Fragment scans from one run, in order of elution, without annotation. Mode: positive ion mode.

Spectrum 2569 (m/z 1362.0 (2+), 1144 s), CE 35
# mz,abundance
1339.7,0.41
1548.5,0.44
1577.3,0.45
1588.7,0.62
1600.6,0.44
1605.5,0.55
1607.6,0.51
1610.8,0.85
1611.8,1.00
1613.9,0.47

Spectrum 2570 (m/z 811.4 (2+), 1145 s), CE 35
# mz,abundance
666.5,0.22
679.9,0.49
680.6,0.58
722.4,0.21
736.3,0.99
737.1,1.00
787.9,0.22
788.5,0.20
1065.6,0.18
1164.6,0.40

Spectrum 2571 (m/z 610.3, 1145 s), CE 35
# mz,abundance
195.1,0.15
365.2,0.13
368.3,0.10
397.2,1.00
398.2,0.25
436.3,0.14
448.3,0.87
449.3,0.22
577.3,0.24
578.3,0.11

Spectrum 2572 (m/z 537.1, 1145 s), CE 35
# mz,abundance
287.2,0.75
313.2,0.55
331.1,0.47
355.2,0.46
369.2,0.53
381.2,0.34
397.1,0.27
399.1,0.34
501.1,0.74
519.0,1.00

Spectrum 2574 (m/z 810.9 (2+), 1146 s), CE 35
# mz,abundance
666.1,0.30
679.9,0.62
680.5,0.50
722.4,0.17
736.4,0.94
737.0,1.00
737.6,0.21
788.1,0.35
1164.6,0.35
1165.6,0.18

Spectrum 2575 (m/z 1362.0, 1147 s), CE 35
# mz,abundance
1317.2,0.38
1324.5,0.13
1327.0,0.14
1329.8,0.35
1331.8,0.30
1335.7,0.30
1337.2,0.39
1338.1,0.19
1340.3,1.00
1342.6,0.22

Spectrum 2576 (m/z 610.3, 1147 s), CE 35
# mz,abundance
195.2,0.16
365.2,0.13
368.2,0.11
397.3,1.00
398.3,0.21
436.2,0.11
448.3,0.88
449.3,0.21
577.3,0.23
578.3,0.08

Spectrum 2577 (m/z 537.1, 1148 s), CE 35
# mz,abundance
287.2,0.63
313.2,0.31
331.1,0.40
355.1,0.46
381.1,0.37
397.2,0.32
399.1,0.21
501.2,0.49
519.2,1.00
520.2,0.21

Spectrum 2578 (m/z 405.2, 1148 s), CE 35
# mz,abundance
225.1,0.32
243.1,0.18
244.9,0.14
274.2,0.15
331.3,0.13
358.2,0.93
359.9,0.16
369.0,0.12
386.2,0.29
387.0,1.00

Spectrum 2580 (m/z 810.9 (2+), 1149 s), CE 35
# mz,abundance
666.0,0.14
666.6,0.10
680.1,0.65
722.6,0.16
736.7,1.00
737.5,0.17
788.6,0.10
1164.5,0.21
1165.5,0.14
1221.7,0.10

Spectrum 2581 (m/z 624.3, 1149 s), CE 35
# mz,abundance
209.2,0.54
227.2,0.08
363.2,0.07
395.4,0.16
413.2,0.51
457.0,0.10
475.1,0.13
593.4,0.16
607.3,1.00
608.5,0.10

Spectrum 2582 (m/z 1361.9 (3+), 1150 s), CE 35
# mz,abundance
1565.7,0.27
1571.9,0.28
1588.2,0.64
1589.2,0.30
1591.5,0.37
1604.4,0.21
1607.8,0.50
1608.7,0.32
1611.3,1.00
1612.1,0.44

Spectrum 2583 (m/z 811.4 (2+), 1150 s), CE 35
# mz,abundance
680.1,0.46
681.0,0.11
723.1,0.10
736.7,1.00
737.5,0.16
788.2,0.19
1065.5,0.08
1164.6,0.13
1165.6,0.11
1221.6,0.08

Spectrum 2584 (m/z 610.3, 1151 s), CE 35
# mz,abundance
195.1,0.14
365.2,0.15
396.6,0.10
397.3,0.90
398.3,0.26
436.2,0.13
448.3,1.00
449.2,0.24
577.3,0.28
578.3,0.12

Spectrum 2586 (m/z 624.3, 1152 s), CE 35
# mz,abundance
209.3,1.00
227.1,0.14
381.1,0.11
395.4,0.17
413.3,0.41
439.3,0.10
457.1,0.27
475.1,0.32
593.3,0.11
607.3,0.90

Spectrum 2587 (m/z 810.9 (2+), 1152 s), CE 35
# mz,abundance
666.5,0.19
679.9,0.62
680.6,0.53
722.4,0.14
723.1,0.17
736.4,0.78
737.1,1.00
788.0,0.24
788.7,0.16
1164.7,0.35

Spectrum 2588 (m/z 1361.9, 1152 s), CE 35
# mz,abundance
1257.0,0.39
1307.8,0.66
1318.2,0.56
1326.7,0.50
1328.6,0.62
1331.8,0.67
1333.0,0.53
1333.8,0.70
1336.7,1.00
1337.4,0.70

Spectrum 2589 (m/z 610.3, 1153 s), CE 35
# mz,abundance
195.1,0.14
236.0,0.08
365.3,0.11
368.2,0.10
397.3,1.00
398.3,0.24
436.2,0.13
448.2,0.90
449.3,0.21
577.4,0.23

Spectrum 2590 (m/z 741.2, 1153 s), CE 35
# mz,abundance
287.1,1.00
433.1,0.04
449.0,0.15
595.0,0.28

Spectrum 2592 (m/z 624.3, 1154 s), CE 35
# mz,abundance
209.1,0.97
227.1,0.13
381.2,0.11
395.4,0.20
413.3,0.51
439.1,0.15
457.1,0.20
475.0,0.31
593.4,0.14
607.3,1.00

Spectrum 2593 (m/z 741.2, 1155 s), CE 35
# mz,abundance
287.1,1.00
433.0,0.05
449.0,0.14
594.9,0.28

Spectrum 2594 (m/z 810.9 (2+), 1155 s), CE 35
# mz,abundance
666.3,0.29
680.1,0.82
681.0,0.20
722.7,0.27
736.4,0.87
737.1,1.00
787.8,0.15
788.6,0.19
1164.6,0.27
1165.6,0.22

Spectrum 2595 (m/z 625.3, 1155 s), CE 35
# mz,abundance
209.1,0.93
210.2,0.11
395.3,0.19
413.2,0.67
414.3,0.15
457.1,0.20
475.1,0.28
593.3,0.14
607.3,1.00
608.5,0.44

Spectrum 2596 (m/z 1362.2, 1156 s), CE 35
# mz,abundance
383.2,0.13
980.6,0.27
1043.9,0.16
1101.4,0.43
1305.9,0.32
1324.6,0.40
1328.0,0.15
1332.7,0.24
1339.5,1.00
1342.9,0.14

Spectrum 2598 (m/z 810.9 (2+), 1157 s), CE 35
# mz,abundance
666.0,0.19
679.8,0.62
680.5,0.61
722.7,0.23
736.4,1.00
737.1,0.92
788.1,0.29
1065.5,0.15
1164.6,0.32
1165.6,0.18

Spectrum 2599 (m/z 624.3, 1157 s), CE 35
# mz,abundance
209.1,0.24
227.2,0.06
381.3,0.08
395.3,0.19
411.3,0.08
413.3,0.35
456.9,0.06
593.2,0.13
607.3,1.00
608.5,0.11

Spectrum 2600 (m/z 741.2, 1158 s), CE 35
# mz,abundance
287.2,1.00
433.1,0.06
449.0,0.13
595.0,0.27

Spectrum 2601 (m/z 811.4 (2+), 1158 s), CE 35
# mz,abundance
666.1,0.17
680.1,0.50
681.0,0.11
722.7,0.14
736.7,1.00
737.7,0.21
788.1,0.14
793.3,0.09
1164.6,0.18
1165.6,0.13

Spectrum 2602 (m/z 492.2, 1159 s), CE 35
# mz,abundance
191.1,0.09
209.2,0.16
227.1,1.00
289.0,0.27
307.1,0.16
421.1,0.11
438.5,0.08
439.1,0.17
457.0,0.25
474.3,0.17

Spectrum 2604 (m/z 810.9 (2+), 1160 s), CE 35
# mz,abundance
665.9,0.19
679.8,0.66
680.6,0.62
722.7,0.29
736.4,1.00
737.1,0.87
788.2,0.27
1164.6,0.33
1165.6,0.25
1221.6,0.16

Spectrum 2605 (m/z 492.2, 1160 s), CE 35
# mz,abundance
191.2,0.10
209.2,0.12
227.1,1.00
228.1,0.06
288.9,0.12
395.3,0.07
421.2,0.17
439.0,0.24
456.9,0.40
474.4,0.09

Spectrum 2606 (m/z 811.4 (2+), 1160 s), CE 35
# mz,abundance
666.1,0.15
680.1,0.59
681.1,0.09
722.6,0.17
736.6,1.00
737.6,0.23
788.5,0.08
1164.6,0.21
1165.6,0.11
1221.6,0.08

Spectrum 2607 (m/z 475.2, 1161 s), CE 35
# mz,abundance
209.1,0.12
227.2,1.00
395.1,0.18
421.0,0.14
438.6,0.06
439.2,0.33
455.9,0.04
457.0,0.57
458.2,0.07

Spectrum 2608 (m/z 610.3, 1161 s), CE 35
# mz,abundance
195.1,0.18
365.2,0.14
368.2,0.12
396.7,0.13
397.3,0.94
398.3,0.25
436.2,0.14
448.2,1.00
449.3,0.28
577.3,0.28

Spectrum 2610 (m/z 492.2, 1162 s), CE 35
# mz,abundance
191.1,0.11
209.2,0.12
227.1,1.00
228.2,0.06
395.2,0.09
421.1,0.18
439.1,0.24
456.9,0.42
474.9,0.05

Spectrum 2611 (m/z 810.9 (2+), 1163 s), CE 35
# mz,abundance
679.8,0.34
680.5,0.31
722.4,0.11
723.1,0.11
736.6,1.00
737.6,0.17
788.1,0.14
1164.6,0.19
1165.6,0.14
1221.7,0.11

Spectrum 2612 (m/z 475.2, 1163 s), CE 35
# mz,abundance
191.1,0.06
209.3,0.09
227.1,1.00
322.1,0.04
395.2,0.10
421.3,0.23
439.1,0.25
456.5,0.17
457.1,0.46

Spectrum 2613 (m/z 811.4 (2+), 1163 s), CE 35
# mz,abundance
666.2,0.28
680.1,0.95
681.1,0.19
722.7,0.28
736.4,1.00
737.1,0.98
788.1,0.34
793.7,0.15
1164.5,0.28
1165.6,0.23

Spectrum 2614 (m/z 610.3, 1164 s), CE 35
# mz,abundance
195.2,0.14
236.2,0.08
365.2,0.12
368.3,0.10
397.3,1.00
398.3,0.26
436.4,0.12
448.3,0.95
449.3,0.24
577.3,0.26

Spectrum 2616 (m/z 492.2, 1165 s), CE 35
# mz,abundance
191.1,0.10
209.1,0.12
227.2,1.00
228.2,0.07
395.2,0.08
421.1,0.18
439.0,0.21
456.3,0.04
457.0,0.39
474.9,0.04

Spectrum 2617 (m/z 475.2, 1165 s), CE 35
# mz,abundance
149.3,0.05
191.2,0.11
209.2,0.17
227.1,1.00
395.2,0.12
421.2,0.20
439.0,0.32
457.0,0.78

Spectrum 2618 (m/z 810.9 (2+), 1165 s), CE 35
# mz,abundance
665.9,0.11
666.6,0.12
680.0,0.54
681.1,0.13
722.3,0.08
736.7,1.00
737.6,0.21
788.2,0.14
1164.6,0.17
1165.6,0.11

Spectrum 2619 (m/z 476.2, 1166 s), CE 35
# mz,abundance
191.2,0.08
209.2,0.11
227.1,1.00
228.3,0.10
247.4,0.04
395.4,0.09
421.2,0.25
439.1,0.33
456.9,0.85
458.1,0.22

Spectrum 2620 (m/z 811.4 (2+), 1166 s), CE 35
# mz,abundance
666.1,0.15
680.1,0.48
681.0,0.08
722.6,0.16
736.7,1.00
737.5,0.17
788.1,0.16
793.6,0.06
1164.6,0.16
1165.6,0.11

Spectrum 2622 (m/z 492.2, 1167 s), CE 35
# mz,abundance
191.1,0.09
209.2,0.15
227.1,1.00
228.1,0.07
395.2,0.10
421.2,0.19
439.0,0.22
456.1,0.04
456.9,0.42
474.8,0.06

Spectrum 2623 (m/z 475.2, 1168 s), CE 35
# mz,abundance
191.2,0.11
207.1,0.07
209.1,0.12
227.2,1.00
344.0,0.07
395.3,0.09
421.3,0.27
439.2,0.24
455.7,0.06
456.9,0.71

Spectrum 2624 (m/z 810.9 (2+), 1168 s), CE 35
# mz,abundance
665.9,0.13
680.1,0.60
681.1,0.12
722.7,0.18
736.6,1.00
737.6,0.21
788.2,0.16
1065.5,0.10
1164.6,0.19
1165.6,0.11

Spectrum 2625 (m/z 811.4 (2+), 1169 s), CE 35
# mz,abundance
680.1,0.59
681.0,0.11
722.7,0.18
736.7,1.00
737.6,0.12
787.8,0.10
788.6,0.12
793.6,0.09
1164.6,0.18
1165.6,0.13

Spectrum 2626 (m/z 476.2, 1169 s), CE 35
# mz,abundance
191.2,0.10
209.3,0.18
227.1,1.00
228.2,0.08
421.2,0.14
431.3,0.08
439.1,0.34
440.1,0.15
457.0,0.87
458.0,0.17

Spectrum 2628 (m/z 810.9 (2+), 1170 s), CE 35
# mz,abundance
666.1,0.16
680.1,0.58
681.0,0.15
722.6,0.15
736.6,1.00
737.6,0.20
787.9,0.13
788.7,0.11
1164.6,0.19
1165.5,0.15

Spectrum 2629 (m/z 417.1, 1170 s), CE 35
# mz,abundance
255.1,1.00
256.2,0.13

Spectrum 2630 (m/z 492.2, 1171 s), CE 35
# mz,abundance
167.1,0.06
191.1,0.11
209.2,0.55
227.1,1.00
228.2,0.08
395.2,0.09
421.1,0.16
439.1,0.25
457.0,0.45
475.0,0.19

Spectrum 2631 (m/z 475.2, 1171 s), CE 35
# mz,abundance
207.1,0.73
208.2,0.57
225.1,0.26
226.5,0.34
227.2,0.91
247.3,0.24
439.2,0.57
455.8,0.29
456.6,0.37
457.3,1.00

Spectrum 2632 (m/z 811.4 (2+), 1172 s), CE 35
# mz,abundance
666.1,0.11
679.8,0.28
680.5,0.36
722.7,0.14
736.6,1.00
737.6,0.20
788.1,0.14
1164.6,0.16
1165.6,0.10
1221.6,0.07

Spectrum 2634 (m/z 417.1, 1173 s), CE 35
# mz,abundance
255.1,1.00
256.2,0.13

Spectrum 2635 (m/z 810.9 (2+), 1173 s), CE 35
# mz,abundance
666.1,0.17
680.2,0.56
681.0,0.16
722.7,0.14
736.7,1.00
737.5,0.12
788.1,0.16
1164.6,0.21
1165.6,0.11
1221.6,0.10

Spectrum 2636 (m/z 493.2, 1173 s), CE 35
# mz,abundance
209.2,1.00
225.2,0.12
227.1,0.66
228.2,0.11
299.3,0.15
316.9,0.40
421.2,0.12
439.0,0.28
457.0,0.80
475.2,0.59

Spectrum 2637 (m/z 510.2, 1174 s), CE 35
# mz,abundance
299.3,0.04
316.4,0.05
317.0,0.59
401.2,0.04
457.2,0.06
475.0,0.74
491.2,0.07
492.2,0.13
492.9,1.00

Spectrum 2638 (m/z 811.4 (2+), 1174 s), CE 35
# mz,abundance
666.1,0.23
679.8,0.62
680.6,0.44
723.2,0.14
736.4,1.00
737.0,0.96
788.1,0.30
1065.4,0.17
1164.6,0.28
1165.5,0.18

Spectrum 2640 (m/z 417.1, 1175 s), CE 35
# mz,abundance
255.1,1.00
256.2,0.12

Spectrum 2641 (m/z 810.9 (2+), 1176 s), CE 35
# mz,abundance
666.2,0.21
679.7,0.09
680.3,0.47
722.7,0.08
736.7,1.00
737.6,0.12
788.1,0.13
1164.6,0.13
1165.5,0.10
1221.6,0.08

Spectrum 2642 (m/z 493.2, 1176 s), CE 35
# mz,abundance
209.2,0.82
210.3,0.14
227.1,1.00
299.3,0.18
317.0,0.57
421.2,0.14
439.2,0.23
457.1,0.55
474.4,0.20
475.0,0.56

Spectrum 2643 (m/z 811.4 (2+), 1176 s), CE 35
# mz,abundance
666.1,0.17
679.9,0.33
680.6,0.33
722.7,0.16
736.6,1.00
737.6,0.23
788.1,0.15
1065.5,0.09
1164.6,0.18
1165.6,0.11

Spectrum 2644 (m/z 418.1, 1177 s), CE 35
# mz,abundance
255.1,1.00
256.1,0.16

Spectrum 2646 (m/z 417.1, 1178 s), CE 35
# mz,abundance
255.1,1.00
256.1,0.12

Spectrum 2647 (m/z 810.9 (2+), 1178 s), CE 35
# mz,abundance
666.1,0.18
680.1,0.64
681.1,0.12
723.2,0.10
736.6,1.00
737.6,0.25
788.2,0.20
1065.5,0.10
1164.6,0.21
1165.6,0.13

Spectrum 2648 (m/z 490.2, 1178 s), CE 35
# mz,abundance
189.2,1.00
207.2,0.12
225.2,0.50
249.0,0.08
419.0,0.13
436.2,0.07
437.2,0.12
454.3,0.18
455.0,0.29
473.1,0.21

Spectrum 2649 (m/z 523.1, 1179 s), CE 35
# mz,abundance
257.1,0.18
281.1,0.30
299.1,1.00
323.1,0.76
324.2,0.21
365.1,0.35
383.2,0.33
401.2,0.31
403.0,0.68
505.2,0.34

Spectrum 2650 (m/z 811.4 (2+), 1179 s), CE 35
# mz,abundance
666.1,0.19
680.1,0.57
681.2,0.11
722.6,0.13
736.7,1.00
737.5,0.22
788.6,0.14
1164.6,0.17
1165.6,0.11
1221.6,0.09

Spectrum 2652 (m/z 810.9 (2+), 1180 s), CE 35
# mz,abundance
666.6,0.10
680.1,0.59
681.1,0.11
722.7,0.14
736.6,1.00
737.6,0.22
787.9,0.11
788.7,0.11
1164.6,0.20
1221.6,0.11

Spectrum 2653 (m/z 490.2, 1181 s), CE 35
# mz,abundance
189.2,1.00
207.1,0.12
225.2,0.50
249.0,0.09
419.1,0.10
437.1,0.11
454.2,0.16
455.0,0.34
472.4,0.11
473.1,0.15

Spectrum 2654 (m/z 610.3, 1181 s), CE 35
# mz,abundance
195.1,0.18
365.3,0.12
368.2,0.14
396.6,0.11
397.3,0.98
398.4,0.26
436.1,0.18
448.2,1.00
449.3,0.23
577.4,0.26

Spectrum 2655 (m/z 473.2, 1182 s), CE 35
# mz,abundance
167.3,0.06
207.3,0.28
225.2,1.00
333.2,0.05
415.2,0.12
419.2,0.07
436.8,0.15
454.3,0.12
455.2,0.33
456.2,0.10

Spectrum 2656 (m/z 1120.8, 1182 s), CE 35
# mz,abundance
647.5,0.11
665.4,0.27
666.4,1.00
892.6,0.21
1044.4,0.53
1063.4,0.13
1084.5,0.19
1091.4,0.12
1102.1,0.69
1102.7,0.85

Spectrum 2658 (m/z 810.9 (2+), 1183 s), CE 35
# mz,abundance
665.8,0.12
680.1,0.62
681.1,0.16
722.6,0.17
736.6,1.00
737.6,0.20
788.3,0.19
1065.5,0.09
1164.5,0.20
1165.6,0.15

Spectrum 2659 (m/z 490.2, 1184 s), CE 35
# mz,abundance
189.1,1.00
207.1,0.13
225.3,0.46
249.0,0.13
419.2,0.07
436.6,0.13
454.4,0.27
455.1,0.29
472.4,0.08
473.2,0.19

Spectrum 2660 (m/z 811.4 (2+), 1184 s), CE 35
# mz,abundance
666.1,0.28
680.1,0.99
681.1,0.27
722.5,0.19
736.4,0.98
737.1,1.00
788.7,0.24
1065.4,0.17
1164.6,0.28
1165.6,0.18

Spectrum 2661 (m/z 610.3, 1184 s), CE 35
# mz,abundance
195.1,0.15
236.2,0.09
365.3,0.13
397.3,1.00
398.3,0.20
436.2,0.11
448.3,0.84
449.2,0.25
577.3,0.20
578.3,0.09

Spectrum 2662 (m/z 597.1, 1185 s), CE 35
# mz,abundance
175.1,0.09
181.2,0.16
207.2,1.00
373.1,0.14
434.3,0.05
463.4,0.05
561.1,0.09
577.1,0.07
577.8,0.05
578.9,0.10

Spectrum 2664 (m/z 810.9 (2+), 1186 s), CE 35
# mz,abundance
666.1,0.32
680.1,0.92
681.1,0.15
722.7,0.23
736.5,1.00
737.1,0.86
787.9,0.17
1164.6,0.33
1165.6,0.19
1221.6,0.15

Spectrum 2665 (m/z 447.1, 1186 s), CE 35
# mz,abundance
285.1,1.00
286.1,0.07

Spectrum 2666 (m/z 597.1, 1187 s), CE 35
# mz,abundance
175.1,0.06
181.1,0.13
207.2,1.00
372.9,0.17
383.3,0.11
434.1,0.07
502.8,0.07
561.0,0.05
577.5,0.08
579.2,0.08

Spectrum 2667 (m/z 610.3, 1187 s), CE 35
# mz,abundance
195.1,0.18
365.3,0.13
368.2,0.11
397.3,0.91
398.3,0.21
436.1,0.15
448.3,1.00
449.3,0.26
577.3,0.26
578.4,0.10

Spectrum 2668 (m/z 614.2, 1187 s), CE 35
# mz,abundance
207.2,1.00
373.1,0.52
399.2,0.85
400.2,0.53
450.3,0.61
451.4,0.51
561.1,0.51
578.0,0.46
580.4,0.50
595.7,0.59

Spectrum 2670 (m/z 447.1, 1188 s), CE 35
# mz,abundance
285.2,1.00
286.2,0.08

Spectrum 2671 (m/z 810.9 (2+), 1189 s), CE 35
# mz,abundance
666.1,0.20
680.1,0.55
681.0,0.10
722.8,0.15
736.7,1.00
737.6,0.19
787.8,0.13
788.6,0.10
1164.5,0.19
1165.6,0.11

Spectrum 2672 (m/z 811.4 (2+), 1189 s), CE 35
# mz,abundance
666.2,0.16
680.0,0.52
681.0,0.10
723.0,0.09
736.6,1.00
737.6,0.18
788.1,0.19
1065.6,0.09
1164.6,0.19
1221.7,0.11

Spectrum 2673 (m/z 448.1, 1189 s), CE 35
# mz,abundance
285.1,1.00
286.1,0.16

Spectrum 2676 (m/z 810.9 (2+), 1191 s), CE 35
# mz,abundance
666.5,0.16
680.1,1.00
681.0,0.16
722.7,0.21
736.4,0.88
737.1,0.64
788.1,0.24
1065.5,0.12
1164.5,0.21
1165.6,0.17

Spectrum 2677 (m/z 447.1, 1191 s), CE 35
# mz,abundance
285.2,1.00
286.1,0.11

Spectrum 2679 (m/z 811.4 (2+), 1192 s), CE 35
# mz,abundance
666.1,0.12
679.9,0.38
680.6,0.29
722.7,0.14
736.6,1.00
737.6,0.26
788.6,0.15
1164.6,0.17
1165.6,0.12
1221.5,0.10

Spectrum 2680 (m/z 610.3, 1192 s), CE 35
# mz,abundance
195.1,0.17
365.2,0.14
368.2,0.11
397.3,0.90
398.3,0.24
436.3,0.13
448.2,1.00
449.3,0.24
577.3,0.23
578.3,0.09

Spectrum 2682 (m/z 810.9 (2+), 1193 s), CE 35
# mz,abundance
666.6,0.16
679.8,0.60
680.6,0.55
736.3,0.92
737.1,1.00
787.9,0.15
788.6,0.19
793.3,0.17
1164.6,0.30
1165.5,0.18

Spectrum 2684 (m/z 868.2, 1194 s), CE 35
# mz,abundance
289.0,0.05
291.2,0.05
409.2,0.10
427.1,0.12
453.1,0.06
577.0,0.08
579.0,1.00
580.1,0.24
697.2,0.05
715.1,0.13

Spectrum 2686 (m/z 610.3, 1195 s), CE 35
# mz,abundance
195.2,0.14
303.1,0.49
368.2,0.11
397.3,0.97
398.3,0.27
436.4,0.12
448.2,1.00
449.3,0.27
465.0,0.11
577.3,0.27

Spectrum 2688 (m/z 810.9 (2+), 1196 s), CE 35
# mz,abundance
666.0,0.19
680.1,0.53
681.1,0.17
722.6,0.20
736.6,1.00
737.5,0.20
788.6,0.14
1164.6,0.21
1165.6,0.11
1221.6,0.11

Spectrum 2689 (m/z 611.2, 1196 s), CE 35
# mz,abundance
195.1,0.06
303.1,1.00
365.2,0.06
397.2,0.48
398.4,0.11
436.2,0.07
448.2,0.50
449.2,0.12
465.0,0.24
577.4,0.12

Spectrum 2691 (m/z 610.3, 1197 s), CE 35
# mz,abundance
195.1,0.15
303.1,0.63
365.4,0.13
397.3,0.92
398.3,0.26
436.1,0.15
448.2,1.00
449.2,0.28
465.1,0.16
577.3,0.23

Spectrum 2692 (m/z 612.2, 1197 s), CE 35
# mz,abundance
303.2,1.00
304.2,0.14
397.3,0.04
398.3,0.10
448.5,0.06
449.3,0.10
465.0,0.22
466.0,0.04

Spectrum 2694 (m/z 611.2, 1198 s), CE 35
# mz,abundance
195.0,0.09
303.1,1.00
365.3,0.07
397.2,0.53
398.3,0.13
436.2,0.07
448.2,0.52
449.2,0.16
465.1,0.23
577.3,0.12

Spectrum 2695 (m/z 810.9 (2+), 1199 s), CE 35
# mz,abundance
666.1,0.15
680.1,0.63
681.1,0.11
722.4,0.08
736.7,1.00
737.5,0.14
788.6,0.10
793.5,0.09
1164.6,0.17
1165.6,0.12

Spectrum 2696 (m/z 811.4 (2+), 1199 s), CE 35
# mz,abundance
666.2,0.29
679.9,0.74
680.6,0.65
723.1,0.17
736.4,1.00
737.1,0.93
788.1,0.38
793.7,0.17
1164.6,0.34
1165.6,0.23

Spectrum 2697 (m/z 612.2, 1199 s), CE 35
# mz,abundance
303.1,1.00
304.2,0.16
397.3,0.08
398.3,0.17
448.3,0.07
449.3,0.19
465.0,0.21
466.1,0.06
578.4,0.05

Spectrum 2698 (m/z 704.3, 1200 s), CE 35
# mz,abundance
275.2,0.17
285.2,0.13
303.1,0.44
321.0,0.83
339.0,0.87
356.2,0.48
357.2,1.00
501.3,0.19
518.7,0.77
553.6,0.11

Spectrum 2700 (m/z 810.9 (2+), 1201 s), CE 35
# mz,abundance
666.6,0.08
680.1,0.62
681.1,0.10
722.7,0.14
736.7,1.00
737.6,0.13
788.1,0.15
1065.5,0.09
1164.6,0.19
1165.6,0.11

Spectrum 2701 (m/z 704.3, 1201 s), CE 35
# mz,abundance
275.1,0.28
303.2,0.23
321.1,0.70
339.0,0.70
356.7,1.00
357.4,0.21
501.3,0.18
518.2,0.21
519.0,0.67
524.8,0.12

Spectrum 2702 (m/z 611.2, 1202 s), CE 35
# mz,abundance
195.1,0.15
303.1,0.52
365.3,0.12
397.2,1.00
398.3,0.28
436.2,0.15
448.3,0.96
449.3,0.30
465.1,0.10
577.3,0.29

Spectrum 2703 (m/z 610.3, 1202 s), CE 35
# mz,abundance
195.2,0.15
236.1,0.09
303.2,0.12
365.4,0.10
397.3,0.83
398.3,0.20
436.2,0.13
448.3,1.00
449.3,0.19
577.3,0.19

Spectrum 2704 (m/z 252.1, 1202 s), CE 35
# mz,abundance
116.0,0.05
134.1,1.00
135.1,0.05
234.1,0.96
235.1,0.13

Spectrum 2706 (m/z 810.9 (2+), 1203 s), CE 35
# mz,abundance
666.6,0.11
680.1,0.62
681.2,0.14
722.6,0.16
736.6,1.00
737.5,0.23
788.2,0.15
1164.6,0.17
1165.6,0.14
1221.7,0.12

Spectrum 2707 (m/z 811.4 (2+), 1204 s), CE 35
# mz,abundance
666.1,0.33
680.1,0.93
681.0,0.19
722.6,0.23
736.4,0.94
737.1,1.00
788.2,0.24
1164.6,0.29
1165.6,0.17
1222.6,0.13

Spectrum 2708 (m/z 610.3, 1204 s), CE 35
# mz,abundance
195.1,0.16
365.2,0.14
368.3,0.09
396.5,0.10
397.3,0.83
398.3,0.30
436.2,0.14
448.4,1.00
449.3,0.24
577.3,0.26

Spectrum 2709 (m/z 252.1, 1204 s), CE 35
# mz,abundance
116.1,0.05
134.1,1.00
135.1,0.05
234.1,0.93
235.1,0.12

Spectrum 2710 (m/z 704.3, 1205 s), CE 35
# mz,abundance
303.1,0.33
321.2,0.42
338.9,0.57
356.8,1.00
456.2,0.15
501.3,0.13
516.1,0.18
518.8,0.31
631.6,0.11
672.6,0.21

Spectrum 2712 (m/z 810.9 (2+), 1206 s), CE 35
# mz,abundance
666.1,0.30
680.1,1.00
681.0,0.27
722.8,0.31
736.4,0.97
737.1,0.97
788.1,0.28
793.2,0.14
1164.6,0.26
1165.6,0.15

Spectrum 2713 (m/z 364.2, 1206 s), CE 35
# mz,abundance
121.1,0.07
123.1,0.05
167.2,0.37
184.8,1.00
329.0,0.55
345.2,0.06
346.1,0.13
346.8,0.81

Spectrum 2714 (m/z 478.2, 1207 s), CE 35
# mz,abundance
322.2,0.31
460.0,1.00

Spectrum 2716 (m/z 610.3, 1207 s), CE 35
# mz,abundance
195.1,0.17
365.1,0.13
368.2,0.13
396.6,0.12
397.3,0.82
398.4,0.21
436.2,0.14
448.2,1.00
449.3,0.22
577.4,0.27

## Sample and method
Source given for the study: Glycine max
Instrument: LTQ-FT (Thermo Fisher Scientific)
Sample: cultivar: Tanbakuro; tissue: green seed; organism: Glycine max
Title: Comparison of seed metabolites among soybean varieties
Repository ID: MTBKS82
